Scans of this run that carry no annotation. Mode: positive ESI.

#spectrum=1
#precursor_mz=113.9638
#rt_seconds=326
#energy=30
No.  m/z (Th)  I(rel)
1  69.979  97
2  75.613  96
3  85.270  83
4  101.369  100

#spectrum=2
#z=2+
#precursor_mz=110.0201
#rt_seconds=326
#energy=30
No.  m/z (Th)  I(rel)
1  50.969  21
2  54.201  22
3  68.314  100
4  77.173  21
5  83.346  21
6  97.424  53
7  103.237  18
8  106.061  18
9  183.601  21

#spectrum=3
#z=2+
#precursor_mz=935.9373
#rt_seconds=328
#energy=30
No.  m/z (Th)  I(rel)
1  130.065  6
2  132.081  5
3  138.055  4
4  159.092  17
5  159.113  19
6  175.119  7
7  187.087  5
8  187.108  8
9  204.087  13
10  246.157  5
11  260.140  6
12  347.205  14
13  446.272  3
14  761.370  7
15  761.872  6
16  854.402  3
17  862.909  93
18  863.410  100
19  863.909  25
20  935.932  5
21  948.473  4
22  1035.512  6
23  1036.499  4
24  1164.538  4
25  1251.576  11
26  1252.589  6
27  1521.717  8
28  1522.736  7

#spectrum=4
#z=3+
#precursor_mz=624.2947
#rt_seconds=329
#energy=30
No.  m/z (Th)  I(rel)
1  130.066  20
2  131.782  19
3  138.055  38
4  151.553  20
5  153.588  20
6  159.092  56
7  159.113  99
8  175.119  26
9  187.108  42
10  204.087  100
11  204.165  21
12  244.891  21
13  258.966  19
14  272.224  20
15  347.204  64
16  348.208  22
17  575.945  27
18  605.510  32
19  739.408  24
20  754.784  23
21  761.367  44
22  761.874  51
23  769.858  29
24  862.907  79
25  1062.320  26
26  1520.151  26
27  1828.932  27

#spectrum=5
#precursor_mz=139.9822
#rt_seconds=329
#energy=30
No.  m/z (Th)  I(rel)
1  68.925  89
2  68.929  66
3  116.966  100
4  139.982  69

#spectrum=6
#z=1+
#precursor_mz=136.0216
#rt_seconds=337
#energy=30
No.  m/z (Th)  I(rel)
1  52.997  22
2  59.672  20
3  59.814  25
4  64.202  25
5  68.450  100
6  94.832  23
7  97.424  72
8  136.021  59

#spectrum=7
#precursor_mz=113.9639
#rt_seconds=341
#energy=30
No.  m/z (Th)  I(rel)
1  68.663  49
2  68.667  100
3  70.297  32
4  97.423  58

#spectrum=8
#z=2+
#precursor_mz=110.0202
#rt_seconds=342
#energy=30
No.  m/z (Th)  I(rel)
1  50.459  74
2  54.942  85
3  62.062  92
4  97.426  91
5  117.489  75
6  129.606  100
7  132.551  76
8  140.672  76
9  145.805  91
10  171.450  83

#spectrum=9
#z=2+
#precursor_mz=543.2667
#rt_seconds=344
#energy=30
No.  m/z (Th)  I(rel)
1  110.071  34
2  195.088  7
3  279.134  100
4  280.137  12
5  306.119  3
6  324.129  4
7  336.203  6
8  439.155  7
9  510.193  4
10  609.263  4
11  637.292  4
12  708.331  10
13  709.333  4
14  807.398  41
15  808.403  15

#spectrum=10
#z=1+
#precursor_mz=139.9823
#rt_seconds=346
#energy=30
No.  m/z (Th)  I(rel)
1  51.867  23
2  53.655  23
3  64.358  22
4  69.675  24
5  70.605  30
6  79.568  21
7  80.251  27
8  89.610  21
9  90.298  21
10  116.966  100
11  123.572  21
12  123.692  23
13  139.982  64

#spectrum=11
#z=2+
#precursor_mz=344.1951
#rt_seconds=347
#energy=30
No.  m/z (Th)  I(rel)
1  56.050  10
2  69.070  12
3  70.066  43
4  73.029  11
5  84.044  82
6  84.081  57
7  86.096  77
8  87.044  40
9  89.060  71
10  101.071  10
11  102.055  23
12  116.071  10
13  117.055  19
14  130.050  100
15  133.086  57
16  147.076  85
17  175.086  15
18  177.112  16
19  209.129  13
20  226.155  32
21  260.163  12
22  263.147  10
23  300.136  11
24  309.154  10
25  327.201  67
26  428.230  18
27  541.315  28
28  686.231  11

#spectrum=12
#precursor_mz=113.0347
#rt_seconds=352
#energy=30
No.  m/z (Th)  I(rel)
1  55.628  90
2  88.374  99
3  100.471  100

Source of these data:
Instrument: Thermo Scientific Q Exactive Plus
